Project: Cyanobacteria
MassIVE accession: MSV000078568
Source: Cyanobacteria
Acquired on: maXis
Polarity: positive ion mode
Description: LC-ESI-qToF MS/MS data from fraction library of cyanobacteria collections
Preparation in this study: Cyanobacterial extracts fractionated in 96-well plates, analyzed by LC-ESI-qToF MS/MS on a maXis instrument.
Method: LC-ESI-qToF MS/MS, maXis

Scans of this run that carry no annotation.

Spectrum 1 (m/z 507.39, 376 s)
strong (>30%): 507.33
medium (5-30%): 421.22
weak (<5%): 130.40 156.07 381.19 400.90 448.55 473.70 504.35 507.21

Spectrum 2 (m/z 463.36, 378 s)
strong (>30%): 463.30
medium (5-30%): 127.79 134.09 135.06 141.05 143.02 199.28 214.91 337.16 378.21

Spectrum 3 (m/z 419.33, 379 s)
strong (>30%): 419.28
medium (5-30%): 140.08 171.07 229.10 261.18 300.90 307.08 340.57 357.99 419.18

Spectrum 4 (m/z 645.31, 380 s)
strong (>30%): 645.22
medium (5-30%): 226.95 502.16 546.15
weak (<5%): 135.01 270.98 473.12 503.17 547.15 642.42

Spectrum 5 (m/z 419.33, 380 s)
strong (>30%): 419.28
medium (5-30%): 419.18
weak (<5%): 191.55 247.96 312.85 352.55 382.47 417.22 419.41 419.47

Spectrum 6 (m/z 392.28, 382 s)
strong (>30%): 392.23
weak (<5%): 100.01 207.42 287.77 289.84 308.29 320.93 327.93 344.43 358.72

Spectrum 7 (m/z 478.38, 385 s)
strong (>30%): 478.32
medium (5-30%): 133.09 168.98 285.37 287.07 345.86 398.00 419.91 434.28 449.28

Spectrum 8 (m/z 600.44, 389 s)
strong (>30%): 600.36
medium (5-30%): 301.15 373.21 415.22 416.23 487.27 597.38 598.38
weak (<5%): 377.90 477.32

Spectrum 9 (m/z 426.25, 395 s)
strong (>30%): 426.19
medium (5-30%): 104.57 270.98 288.91 332.90 384.19
weak (<5%): 216.92 220.93 285.17 323.55

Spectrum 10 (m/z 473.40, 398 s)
strong (>30%): 473.34
medium (5-30%): 259.63 275.11 292.89 330.57 386.23 405.99 433.13 457.25 470.29

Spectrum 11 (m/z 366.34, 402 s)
strong (>30%): 366.30
medium (5-30%): 107.97 109.49 151.70 179.13 220.93 286.31 301.17 334.40 366.21

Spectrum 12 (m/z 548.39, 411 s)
strong (>30%): 548.32
medium (5-30%): 264.94 309.14 332.95 380.17 458.30 463.96 481.87 530.32 536.02

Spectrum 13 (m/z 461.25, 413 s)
strong (>30%): 356.12 357.12
medium (5-30%): 74.09 220.94 265.18 339.14 358.12 428.21 457.16 461.20

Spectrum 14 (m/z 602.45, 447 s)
strong (>30%): 602.38
medium (5-30%): 226.96 303.17 375.22 417.24 418.24
weak (<5%): 288.91 361.25 392.31 530.31

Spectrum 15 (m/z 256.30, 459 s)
strong (>30%): 256.26
medium (5-30%): 116.10 207.18
weak (<5%): 83.64 111.66 116.18 159.78 197.01 200.26 203.96

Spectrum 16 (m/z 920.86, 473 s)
strong (>30%): 158.96 343.23 401.22 424.89 441.11 454.96 590.49 721.75 784.79 789.99

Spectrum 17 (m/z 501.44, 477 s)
strong (>30%): 501.38
medium (5-30%): 102.06 122.05 226.95 228.96 287.20 397.18 441.14 479.84 501.14

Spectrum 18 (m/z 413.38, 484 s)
strong (>30%): 413.32
weak (<5%): 121.94 238.14 250.94 276.87 290.09 366.92 371.16 407.54 410.85

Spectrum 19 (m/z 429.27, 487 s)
strong (>30%): 429.22
medium (5-30%): 105.93 146.11 226.95 235.07 309.89 311.29 341.94 385.20 403.27

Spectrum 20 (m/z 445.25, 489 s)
strong (>30%): 445.19
medium (5-30%): 445.29
weak (<5%): 178.28 220.87 235.13 316.86 382.52 403.80 429.99 435.00

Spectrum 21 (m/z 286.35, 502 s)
strong (>30%): 286.31
medium (5-30%): 144.10 245.62 260.08 284.29
weak (<5%): 156.14 174.99 225.65 268.11 268.30

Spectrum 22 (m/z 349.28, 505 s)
strong (>30%): 349.23
medium (5-30%): 148.92 236.14 281.16 287.00 301.18 318.14 321.12 347.19 349.18

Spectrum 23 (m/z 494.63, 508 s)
strong (>30%): 494.57
medium (5-30%): 103.73 226.95 244.28 264.87 288.92 373.63 431.14 454.29 460.02

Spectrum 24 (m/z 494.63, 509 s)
strong (>30%): 494.57
medium (5-30%): 177.12 221.09 226.95 288.92 289.92 382.86 405.76 424.90 429.14

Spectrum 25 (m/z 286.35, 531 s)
strong (>30%): 284.30 286.31
medium (5-30%): 206.67 220.93
weak (<5%): 124.59 129.09 158.24 188.62 240.01 261.16

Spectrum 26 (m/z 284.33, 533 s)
strong (>30%): 284.29
weak (<5%): 72.12 85.59 91.04 131.11 182.16 247.24 251.18 266.26 269.93

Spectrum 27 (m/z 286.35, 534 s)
strong (>30%): 284.29 286.31
medium (5-30%): 45.30 84.83 102.09 134.62 155.10 192.30 212.88 220.93

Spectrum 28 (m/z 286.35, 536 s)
strong (>30%): 284.29 286.31
medium (5-30%): 108.08 142.41 209.10 218.20 220.93
weak (<5%): 192.88 286.18 286.25

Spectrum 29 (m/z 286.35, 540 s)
strong (>30%): 286.31
medium (5-30%): 71.11 268.30 284.16 284.29
weak (<5%): 187.92 189.13 238.94 269.30 286.12

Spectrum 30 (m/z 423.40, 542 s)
strong (>30%): 423.34
medium (5-30%): 55.44 220.93 288.92 385.18
weak (<5%): 172.65 205.12 235.53 325.29 344.70

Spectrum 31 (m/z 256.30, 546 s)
strong (>30%): 256.26
weak (<5%): 55.64 72.53 95.09 188.98 191.16 201.42 212.60 238.25 256.35

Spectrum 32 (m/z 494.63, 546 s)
strong (>30%): 494.56
medium (5-30%): 226.95 270.31 288.93 311.26 368.84 373.21 381.30 425.90 494.64

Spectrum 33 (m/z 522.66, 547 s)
strong (>30%): 522.59
medium (5-30%): 168.06 276.07 288.92 320.86 430.91 441.72 515.38 519.34 520.29

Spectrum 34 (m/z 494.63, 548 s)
strong (>30%): 494.57
medium (5-30%): 164.02 171.57 173.16 202.60 226.81 288.93 359.16 447.31 460.78

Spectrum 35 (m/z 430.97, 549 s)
strong (>30%): 226.95
medium (5-30%): 158.96 228.96 362.92 363.11 410.20 428.29 429.25 429.31 431.18

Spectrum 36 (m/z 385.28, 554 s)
strong (>30%): 385.23
medium (5-30%): 181.06 265.09 313.18 319.00 340.90 382.44 383.27 385.18 385.38

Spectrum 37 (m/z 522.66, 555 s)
strong (>30%): 522.60
medium (5-30%): 135.06 226.96 320.50 480.28 489.31 498.49 519.85 520.54 522.42

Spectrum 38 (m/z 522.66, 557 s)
strong (>30%): 522.60
medium (5-30%): 320.86 322.87 371.15 479.27 479.38 480.00 480.28 480.63 495.82

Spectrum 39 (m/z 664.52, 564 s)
strong (>30%): 664.43
medium (5-30%): 148.01 226.95 362.92 590.35 661.44 661.95 662.47 664.39 664.62

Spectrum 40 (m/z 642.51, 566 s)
strong (>30%): 642.42
medium (5-30%): 47.47 226.95 565.41 600.21 638.99 639.42 639.99 640.44 640.94

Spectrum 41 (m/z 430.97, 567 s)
strong (>30%): 218.10 226.95 429.20
medium (5-30%): 125.10 219.10 221.10 295.17 428.23 428.74 431.34

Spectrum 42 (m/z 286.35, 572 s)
strong (>30%): 286.31
medium (5-30%): 172.98 180.61 185.13 220.93 226.63 245.15 269.30 284.30 284.33

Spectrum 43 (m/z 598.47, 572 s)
strong (>30%): 598.40
medium (5-30%): 100.97 226.95 311.30 385.36 418.32 424.80 582.45 593.46 596.92

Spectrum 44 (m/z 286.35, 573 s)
strong (>30%): 286.31
medium (5-30%): 220.94 230.88 232.68 268.16 268.29 284.16 284.28 284.34 286.23

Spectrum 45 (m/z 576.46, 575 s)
strong (>30%): 576.38
medium (5-30%): 45.21 226.95 263.13 336.26 507.13 573.40 574.41
weak (<5%): 402.78 571.43

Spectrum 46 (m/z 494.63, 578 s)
strong (>30%): 494.56
medium (5-30%): 226.95
weak (<5%): 158.96 270.32 288.93 294.93 381.30 424.26 430.91 492.56

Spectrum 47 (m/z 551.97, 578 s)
strong (>30%): 58.20 183.21 272.28 302.18 342.35 386.80 417.23 543.38 551.81 551.89

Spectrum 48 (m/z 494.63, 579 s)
strong (>30%): 494.56
medium (5-30%): 226.95 288.92
weak (<5%): 259.18 273.90 362.92 378.82 425.30 446.85 491.54

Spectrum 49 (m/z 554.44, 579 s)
strong (>30%): 554.37
medium (5-30%): 551.36 552.35
weak (<5%): 90.98 298.91 439.14 452.54 519.34 551.64 554.65

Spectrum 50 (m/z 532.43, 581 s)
strong (>30%): 532.36
medium (5-30%): 133.08 158.96 204.10 227.96 319.20 471.79 498.91 521.37 529.87

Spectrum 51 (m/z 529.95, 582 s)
strong (>30%): 109.09 117.09 175.14 177.12 226.95 259.91 521.36 521.88 527.39 529.56

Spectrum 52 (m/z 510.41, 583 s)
strong (>30%): 508.58 510.35
medium (5-30%): 323.25 329.24 373.22 412.25 444.98 508.37 510.22 510.58

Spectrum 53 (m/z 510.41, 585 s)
strong (>30%): 510.34
medium (5-30%): 508.58
weak (<5%): 166.59 177.11 259.12 371.17 373.71 507.88 508.84 510.78

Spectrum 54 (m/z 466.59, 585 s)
strong (>30%): 466.53
medium (5-30%): 103.08 174.98 213.01 267.46 366.13 391.28 397.23 428.38 442.61

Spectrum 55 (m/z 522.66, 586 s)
strong (>30%): 522.60
medium (5-30%): 184.88 388.85 488.33 488.83 520.59 522.65
weak (<5%): 253.29 320.86 489.79

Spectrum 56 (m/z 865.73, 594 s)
strong (>30%): 865.62
medium (5-30%): 191.11 226.95 270.98 320.86 376.49 384.21 430.90 728.80 806.50

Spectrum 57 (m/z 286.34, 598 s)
strong (>30%): 284.29 286.31
medium (5-30%): 81.45 166.45 252.64 286.14
weak (<5%): 114.13 162.22 194.81 230.08

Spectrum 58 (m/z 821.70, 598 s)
strong (>30%): 821.60
medium (5-30%): 57.36 98.98 226.95 262.92 402.33 472.82 529.34 567.36 821.49

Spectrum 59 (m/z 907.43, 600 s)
strong (>30%): 172.11 226.95 485.12 487.12
medium (5-30%): 116.05 439.13 486.12 488.12 489.12 702.88

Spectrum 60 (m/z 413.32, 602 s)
strong (>30%): 413.26
medium (5-30%): 157.09 176.12 203.07 319.09 359.33 362.70 371.16 410.47 411.48
